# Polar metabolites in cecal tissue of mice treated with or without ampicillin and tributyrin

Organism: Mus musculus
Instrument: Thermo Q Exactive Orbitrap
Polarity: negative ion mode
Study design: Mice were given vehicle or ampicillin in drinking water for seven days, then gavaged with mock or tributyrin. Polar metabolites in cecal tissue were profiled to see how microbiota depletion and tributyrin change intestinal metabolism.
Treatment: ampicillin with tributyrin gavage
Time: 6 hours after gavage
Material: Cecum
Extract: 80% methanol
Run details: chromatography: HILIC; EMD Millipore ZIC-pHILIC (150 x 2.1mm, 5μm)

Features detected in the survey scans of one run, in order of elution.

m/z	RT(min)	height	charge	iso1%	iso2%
184.001	4.88	4.2e4	-	-	-
243.087	4.88	4.1e4	-	-	-
139.040	4.88	4.0e4	-	-	-
211.097	4.88	3.8e4	-	-	-
506.325	4.89	2.9e5	1	35	-
526.351	4.89	2.6e5	-	-	-
609.364	4.89	2.2e5	-	-	-
607.349	4.89	2.0e5	1	40	-
460.283	4.89	1.7e5	-	-	-
511.182	4.89	1.3e5	-	-	-
447.311	4.89	1.2e5	-	-	-
461.288	4.89	1.2e5	-	-	-
822.528	4.89	1.1e5	-	-	-
562.315	4.89	1.0e5	-	-	-
475.266	4.89	9.2e4	-	-	-
364.997	4.91	2.3e5	-	-	-
202.108	4.91	2.0e5	-	-	-
72.992	4.91	1.6e5	-	-	-
349.002	4.91	1.4e5	-	-	-
60.978	4.91	1.3e5	-	-	-
135.045	4.91	1.2e5	-	-	-
343.212	4.91	8.9e4	-	-	-
285.126	4.91	7.8e4	-	-	-
93.009	4.91	5.8e4	-	-	-
187.089	4.91	5.5e4	-	-	-
113.036	4.91	4.8e4	-	-	-
80.965	4.91	4.3e4	-	-	-
231.087	4.91	4.2e4	-	-	-
466.294	4.92	2.9e5	-	-	-
450.298	4.92	1.9e5	-	-	-
643.288	4.92	1.5e5	-	-	-
843.595	4.92	1.2e5	-	-	-
342.088	4.94	2.4e5	1	17	-
236.093	4.94	5.6e4	-	-	-
135.051	4.94	5.3e4	-	-	-
296.082	4.94	5.0e4	-	-	-
195.066	4.94	3.9e4	-	-	-
257.078	4.94	3.9e4	-	-	-
496.305	4.95	3.1e5	-	-	-
774.529	4.95	1.9e5	1	41	-
513.289	4.95	1.4e5	-	-	-
695.466	4.95	1.2e5	-	-	-
806.499	4.95	6.9e4	-	-	-
698.485	4.95	6.7e4	-	-	-
214.145	4.97	1.2e5	-	-	-
194.049	4.97	8.3e4	-	-	-
672.470	4.98	1.6e5	-	-	-
674.485	4.98	8.8e4	-	-	-
752.558	4.98	7.8e4	-	-	-
744.519	4.98	7.6e4	-	-	-
723.494	4.98	7.3e4	-	-	-
764.563	4.98	7.1e4	-	-	-
580.362	4.98	6.9e4	-	-	-
817.578	4.98	6.7e4	-	-	-
606.377	4.98	5.1e4	-	-	-
857.675	4.98	4.6e4	-	-	-
678.398	4.98	3.8e4	-	-	-
61.008	5.00	1.3e5	-	-	-
743.543	5.01	1.1e5	-	-	-
561.250	5.01	9.3e4	-	-	-
716.523	5.01	7.5e4	-	-	-
696.469	5.01	4.8e4	-	-	-
163.025	5.03	8.6e4	-	-	-
277.060	5.03	6.5e4	-	-	-
134.895	5.03	5.8e4	-	-	-
60.931	5.03	5.4e4	-	-	-
720.498	5.04	7.3e4	-	-	-
856.605	5.04	6.0e4	-	-	-
721.479	5.04	5.0e4	-	-	-
473.282	5.04	4.4e4	-	-	-
60.977	5.06	1.4e5	-	-	-
827.564	5.07	8.4e4	-	-	-
824.545	5.07	4.1e4	-	-	-
466.308	5.07	4.0e4	-	-	-
114.936	5.09	1.3e5	-	-	-
56.995	5.09	3.8e4	-	-	-
178.018	5.09	3.7e4	-	-	-
746.513	5.10	1.6e5	-	-	-
740.524	5.10	9.6e4	-	-	-
701.536	5.10	9.0e4	-	-	-
847.590	5.10	8.1e4	-	-	-
738.509	5.10	7.0e4	-	-	-
777.551	5.10	4.5e4	-	-	-
753.563	5.10	3.6e4	-	-	-
91.030	5.12	3.2e5	-	-	-
136.052	5.12	1.5e5	-	-	-
105.046	5.12	1.4e5	-	-	-
61.008	5.12	1.3e5	-	-	-
131.036	5.12	1.3e5	-	-	-
172.063	5.12	6.5e4	-	-	-
144.057	5.12	6.2e4	-	-	-
107.038	5.12	6.1e4	-	-	-
198.078	5.12	5.8e4	-	-	-
158.047	5.12	4.3e4	-	-	-
108.040	5.12	4.2e4	-	-	-
146.036	5.12	3.9e4	-	-	-
202.073	5.12	3.9e4	-	-	-
870.587	5.13	7.5e4	-	-	-
540.282	5.13	7.5e4	-	-	-
729.563	5.13	4.2e4	-	-	-
714.508	5.16	8.2e4	1	50	-
778.575	5.16	4.8e4	-	-	-
121.030	5.18	1.2e5	-	-	-
614.210	5.19	9.4e4	1	42	-
745.557	5.19	7.3e4	-	-	-
499.162	5.19	3.6e4	-	-	-
751.549	5.22	1.2e5	-	-	-
806.583	5.22	7.0e4	-	-	-
850.560	5.22	5.4e4	-	-	-
701.508	5.22	4.5e4	-	-	-
608.392	5.22	4.2e4	-	-	-
61.008	5.24	1.4e5	-	-	-
328.162	5.24	1.1e5	2	40	-
727.549	5.25	5.8e4	-	-	-
871.590	5.25	4.7e4	1	57	-
645.450	5.25	4.5e4	-	-	-
72.992	5.28	1.5e5	-	-	-
285.207	5.28	4.0e4	-	-	-
848.601	5.28	7.5e4	-	-	-
657.331	5.28	7.0e4	-	-	-
845.574	5.28	6.2e4	-	-	-
833.610	5.28	5.3e4	-	-	-
93.009	5.31	5.4e4	-	-	-
792.540	5.31	6.6e4	-	-	-
698.513	5.31	6.5e4	-	-	-
822.577	5.31	5.6e4	-	-	-
808.513	5.31	3.7e4	-	-	-
114.936	5.34	1.5e5	-	-	-
764.523	5.34	8.4e4	-	-	-
774.543	5.34	7.6e4	1	55	-
528.300	5.34	7.2e4	-	-	-
72.993	5.37	1.2e5	-	-	-
141.019	5.37	4.6e4	-	-	-
242.070	5.37	4.4e4	-	-	-
776.546	5.37	9.4e4	1	42	-
843.559	5.37	5.6e4	-	-	-
61.054	5.40	4.0e4	-	-	-
768.550	5.40	4.6e4	-	-	-
202.108	5.43	2.4e5	1	13	-
72.992	5.43	1.5e5	-	-	-
143.035	5.43	1.1e5	-	-	-
59.985	5.43	9.9e4	-	-	-
93.009	5.43	7.3e4	-	-	-
222.091	5.43	6.0e4	-	-	-
67.030	5.43	5.9e4	-	-	-
60.931	5.43	5.5e4	-	-	-
95.986	5.43	4.7e4	-	-	-
99.045	5.43	4.7e4	-	-	-
621.305	5.43	2.3e5	-	-	-
483.151	5.43	1.9e5	1	27	-
445.191	5.43	6.6e4	-	-	-
576.030	5.43	3.9e4	-	-	-
157.051	5.46	2.9e5	-	-	-
595.385	5.46	1.3e5	1	39	-
432.981	5.49	8.3e4	-	-	-
60.979	5.49	6.6e4	-	-	-
113.061	5.49	5.5e4	-	-	-
461.996	5.49	1.3e5	-	-	-
622.309	5.49	6.4e4	-	-	-
852.577	5.49	5.7e4	-	-	-
477.104	5.49	4.5e4	-	-	-
574.033	5.49	4.0e4	-	-	-
568.269	5.49	3.9e4	-	-	-
633.139	5.49	3.8e4	-	-	-
795.016	5.49	3.8e4	-	-	-
144.955	5.52	1.2e5	-	-	-
269.045	5.52	8.3e4	-	-	-
430.984	5.52	6.2e4	-	-	-
210.044	5.52	4.0e4	-	-	-
745.017	5.53	3.1e5	1	37	107
744.118	5.53	1.8e5	1	27	101
617.273	5.53	1.2e5	1	35	-
749.011	5.53	1.1e5	1	31	-
748.111	5.53	7.3e4	1	39	-
600.049	5.53	7.0e4	-	-	-
602.046	5.53	6.8e4	-	-	-
613.031	5.53	5.1e4	-	-	-
635.135	5.53	4.9e4	-	-	-
399.001	5.55	1.8e5	1	14	-
69.009	5.55	1.7e5	-	-	-
121.030	5.55	1.3e5	-	-	-
173.998	5.55	1.3e5	-	-	-
261.134	5.55	1.2e5	1	13	-
206.082	5.55	1.1e5	-	-	-
270.125	5.55	1.0e5	1	13	-
93.009	5.55	7.1e4	-	-	-
233.039	5.55	5.7e4	-	-	-
544.962	5.56	9.6e4	1	17	-
665.283	5.56	5.3e4	-	-	-
723.492	5.56	4.8e4	-	-	-
585.340	5.56	4.6e4	-	-	-
142.957	5.58	3.1e5	-	-	-
311.090	5.58	1.0e5	-	-	-
314.115	5.58	4.1e4	-	-	-
864.294	5.59	4.9e4	1	64	-
615.029	5.59	4.4e4	-	-	-
61.008	5.61	1.3e5	-	-	-
234.064	5.61	1.2e5	2	31	-
217.018	5.61	6.4e4	-	-	-
67.030	5.61	6.3e4	-	-	-
